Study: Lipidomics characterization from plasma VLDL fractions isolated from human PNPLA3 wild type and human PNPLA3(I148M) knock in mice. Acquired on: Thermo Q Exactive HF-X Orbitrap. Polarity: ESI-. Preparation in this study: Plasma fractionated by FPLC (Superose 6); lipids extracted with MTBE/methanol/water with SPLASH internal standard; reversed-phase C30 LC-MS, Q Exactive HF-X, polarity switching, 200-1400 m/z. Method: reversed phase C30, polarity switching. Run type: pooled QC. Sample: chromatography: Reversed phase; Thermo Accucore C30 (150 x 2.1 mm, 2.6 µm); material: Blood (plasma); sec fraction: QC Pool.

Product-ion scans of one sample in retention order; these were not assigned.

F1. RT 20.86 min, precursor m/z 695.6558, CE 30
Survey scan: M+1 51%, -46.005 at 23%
Peak: 93.0165, Intensity: 100
Peak: 695.6536, Intensity: 49
Peak: 328.6691, Intensity: 7
Peak: 91.0773, Intensity: 7
Peak: 549.1714, Intensity: 7
Peak: 370.8741, Intensity: 7
Peak: 223.1205, Intensity: 7
Peak: 402.3144, Intensity: 7
Peak: 516.4222, Intensity: 7
Peak: 86.0974, Intensity: 7
Peak: 271.3003, Intensity: 6
Peak: 150.1171, Intensity: 6
Peak: 107.9943, Intensity: 6

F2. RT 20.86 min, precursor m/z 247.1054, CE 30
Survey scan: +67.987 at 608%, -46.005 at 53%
Peak: 113.0346, Intensity: 100
Peak: 223.9610, Intensity: 45
Peak: 201.0988, Intensity: 44
Peak: 87.0553, Intensity: 19
Peak: 221.0501, Intensity: 18
Peak: 112.9843, Intensity: 11
Peak: 59.0489, Intensity: 11
Peak: 221.0634, Intensity: 10
Peak: 103.0390, Intensity: 6
Peak: 57.0333, Intensity: 6
Peak: 219.9665, Intensity: 4
Peak: 122.9781, Intensity: 4
Peak: 149.8817, Intensity: 4
Peak: 101.9635, Intensity: 4
Peak: 229.7585, Intensity: 4
Peak: 223.8345, Intensity: 3
Peak: 77.9474, Intensity: 3
Peak: 242.2785, Intensity: 3

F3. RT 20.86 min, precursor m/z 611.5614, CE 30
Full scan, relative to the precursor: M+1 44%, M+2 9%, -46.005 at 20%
Peak: 93.0165, Intensity: 100
Peak: 611.5609, Intensity: 75
Peak: 591.5558, Intensity: 8
Peak: 224.8607, Intensity: 5
Peak: 224.8725, Intensity: 4
Peak: 91.0207, Intensity: 4

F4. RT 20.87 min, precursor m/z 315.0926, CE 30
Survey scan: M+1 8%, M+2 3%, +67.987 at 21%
Peak: 112.9845, Intensity: 100
Peak: 68.9945, Intensity: 23

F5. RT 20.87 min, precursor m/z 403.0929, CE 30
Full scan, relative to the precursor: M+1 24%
Peak: 115.9196, Intensity: 100
Peak: 100.9324, Intensity: 71
Peak: 158.9747, Intensity: 67
Peak: 112.9845, Intensity: 10
Peak: 127.0365, Intensity: 5
Peak: 382.9839, Intensity: 4
Peak: 256.8958, Intensity: 3
Peak: 376.9373, Intensity: 3
Peak: 116.9268, Intensity: 3
Peak: 269.8948, Intensity: 3
Peak: 241.1688, Intensity: 3
Peak: 116.9583, Intensity: 3
Peak: 110.9139, Intensity: 3
Peak: 268.1069, Intensity: 3

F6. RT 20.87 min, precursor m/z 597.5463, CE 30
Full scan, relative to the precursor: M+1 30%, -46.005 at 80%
Peak: 93.0166, Intensity: 100
Peak: 597.5431, Intensity: 82
Peak: 377.0574, Intensity: 12
Peak: 377.1681, Intensity: 10
Peak: 110.1424, Intensity: 9
Peak: 138.0149, Intensity: 9
Peak: 196.7742, Intensity: 9
Peak: 63.0759, Intensity: 9
Peak: 76.0662, Intensity: 9

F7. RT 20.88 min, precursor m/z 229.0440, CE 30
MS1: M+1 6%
Peak: 112.9845, Intensity: 100
Peak: 68.9945, Intensity: 28
Peak: 196.9155, Intensity: 4
Peak: 115.0502, Intensity: 3

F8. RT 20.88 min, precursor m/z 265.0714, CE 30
Peak: 112.9845, Intensity: 100
Peak: 229.0943, Intensity: 33
Peak: 170.9470, Intensity: 30
Peak: 224.0044, Intensity: 26
Peak: 113.0344, Intensity: 18
Peak: 128.0090, Intensity: 18
Peak: 68.9944, Intensity: 13
Peak: 96.9590, Intensity: 13
Peak: 249.9135, Intensity: 13
Peak: 138.1418, Intensity: 11
Peak: 60.0272, Intensity: 10

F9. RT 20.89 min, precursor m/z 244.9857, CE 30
Peak: 180.9887, Intensity: 100
Peak: 118.9231, Intensity: 10

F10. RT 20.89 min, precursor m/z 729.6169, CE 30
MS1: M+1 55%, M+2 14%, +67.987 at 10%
Peak: 511.4765, Intensity: 100
Peak: 199.1120, Intensity: 92
Peak: 349.7325, Intensity: 91
Peak: 310.1369, Intensity: 89
Peak: 94.1255, Intensity: 88
Peak: 423.0160, Intensity: 85
Peak: 581.7342, Intensity: 84
Peak: 465.9016, Intensity: 79
Peak: 160.1082, Intensity: 78
Peak: 111.9242, Intensity: 75

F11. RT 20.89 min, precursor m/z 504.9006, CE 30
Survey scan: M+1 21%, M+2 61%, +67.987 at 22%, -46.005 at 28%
Peak: 221.2392, Intensity: 100
Peak: 221.2531, Intensity: 33
Peak: 221.2266, Intensity: 19
Peak: 156.9075, Intensity: 17
Peak: 243.9997, Intensity: 16
Peak: 140.8645, Intensity: 15
Peak: 132.1343, Intensity: 15

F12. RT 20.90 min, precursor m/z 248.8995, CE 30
Peak: 154.9730, Intensity: 100
Peak: 112.9845, Intensity: 84

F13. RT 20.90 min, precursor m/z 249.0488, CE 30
Peak: 154.9729, Intensity: 100
Peak: 112.9845, Intensity: 76
Peak: 249.0455, Intensity: 20

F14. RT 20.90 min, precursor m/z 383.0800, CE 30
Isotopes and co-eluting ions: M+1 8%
Peak: 112.9845, Intensity: 100
Peak: 68.9945, Intensity: 14

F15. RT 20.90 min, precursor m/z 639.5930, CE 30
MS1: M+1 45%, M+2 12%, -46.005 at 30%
Peak: 93.0166, Intensity: 100
Peak: 639.5926, Intensity: 72
Peak: 224.0988, Intensity: 12
Peak: 91.0209, Intensity: 7
Peak: 619.5842, Intensity: 5
Peak: 112.9845, Intensity: 4
Peak: 424.3410, Intensity: 4
Peak: 461.6981, Intensity: 4
Peak: 349.0903, Intensity: 3
Peak: 172.9023, Intensity: 3
Peak: 373.7947, Intensity: 3

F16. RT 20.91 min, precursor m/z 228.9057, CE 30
Peak: 112.9846, Intensity: 100
Peak: 68.9945, Intensity: 27
Peak: 196.9155, Intensity: 4
Peak: 115.0502, Intensity: 3

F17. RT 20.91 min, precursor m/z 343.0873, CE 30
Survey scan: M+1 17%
Peak: 112.9844, Intensity: 100
Peak: 68.9945, Intensity: 25
Peak: 223.0971, Intensity: 5

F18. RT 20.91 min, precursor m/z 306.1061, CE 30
Peak: 61.9871, Intensity: 100
Peak: 223.2471, Intensity: 5
Peak: 247.9795, Intensity: 3
Peak: 223.2614, Intensity: 3

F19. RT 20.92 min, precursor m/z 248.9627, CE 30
Peak: 154.9728, Intensity: 100
Peak: 112.9844, Intensity: 78

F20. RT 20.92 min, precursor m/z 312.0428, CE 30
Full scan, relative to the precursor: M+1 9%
Peak: 112.9845, Intensity: 100
Peak: 68.9945, Intensity: 14

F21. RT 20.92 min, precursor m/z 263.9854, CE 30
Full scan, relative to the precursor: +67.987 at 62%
Peak: 128.0091, Intensity: 100
Peak: 169.9976, Intensity: 16
Peak: 61.9871, Intensity: 15
Peak: 224.0247, Intensity: 5

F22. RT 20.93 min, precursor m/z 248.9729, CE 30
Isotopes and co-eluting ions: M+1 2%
Peak: 248.9734, Intensity: 100
Peak: 154.9730, Intensity: 3
Peak: 112.9845, Intensity: 2

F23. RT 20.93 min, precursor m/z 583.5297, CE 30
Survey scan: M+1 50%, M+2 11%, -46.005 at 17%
Peak: 93.0165, Intensity: 100
Peak: 583.5294, Intensity: 85
Peak: 220.8727, Intensity: 10
Peak: 220.8583, Intensity: 8
Peak: 563.5233, Intensity: 6
Peak: 91.0207, Intensity: 5
Peak: 94.9957, Intensity: 3

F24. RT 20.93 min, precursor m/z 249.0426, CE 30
Peak: 154.9729, Intensity: 100
Peak: 112.9844, Intensity: 76

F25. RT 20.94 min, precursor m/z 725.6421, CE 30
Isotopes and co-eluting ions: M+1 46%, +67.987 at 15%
Peak: 112.9846, Intensity: 100
Peak: 93.0166, Intensity: 95
Peak: 65.9324, Intensity: 78
Peak: 366.0527, Intensity: 72
Peak: 78.0490, Intensity: 68

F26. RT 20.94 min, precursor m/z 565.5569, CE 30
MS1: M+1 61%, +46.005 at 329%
Peak: 565.5553, Intensity: 100
Peak: 220.9344, Intensity: 86
Peak: 59.0126, Intensity: 76
Peak: 220.9491, Intensity: 30
Peak: 531.5458, Intensity: 17
Peak: 220.9218, Intensity: 17
Peak: 91.0209, Intensity: 15
Peak: 559.1676, Intensity: 14
Peak: 232.8460, Intensity: 14
Peak: 258.8549, Intensity: 13
Peak: 322.3896, Intensity: 13
Peak: 305.0031, Intensity: 13
Peak: 191.2413, Intensity: 13
Peak: 51.0065, Intensity: 12
Peak: 275.1006, Intensity: 11

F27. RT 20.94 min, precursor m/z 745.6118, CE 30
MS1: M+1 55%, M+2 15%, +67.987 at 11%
Peak: 221.1305, Intensity: 100
Peak: 65.9466, Intensity: 17
Peak: 112.9846, Intensity: 17
Peak: 170.9397, Intensity: 16
Peak: 312.9478, Intensity: 15
Peak: 102.1172, Intensity: 14
Peak: 135.9187, Intensity: 14

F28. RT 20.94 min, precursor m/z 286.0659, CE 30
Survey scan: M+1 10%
Peak: 112.9845, Intensity: 100
Peak: 68.9945, Intensity: 25
Peak: 106.9853, Intensity: 5
Peak: 217.9797, Intensity: 4

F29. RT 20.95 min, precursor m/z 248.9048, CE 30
Peak: 154.9729, Intensity: 100
Peak: 112.9844, Intensity: 79

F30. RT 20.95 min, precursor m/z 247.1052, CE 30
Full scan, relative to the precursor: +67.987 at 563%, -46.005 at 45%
Peak: 113.0345, Intensity: 100
Peak: 223.9612, Intensity: 62
Peak: 201.0990, Intensity: 45
Peak: 87.0552, Intensity: 21
Peak: 59.0490, Intensity: 11
Peak: 112.9843, Intensity: 9
Peak: 57.0333, Intensity: 9
Peak: 103.0388, Intensity: 6
Peak: 131.0339, Intensity: 5
Peak: 217.8878, Intensity: 4
Peak: 199.9421, Intensity: 4
Peak: 162.8487, Intensity: 4
Peak: 72.9213, Intensity: 4
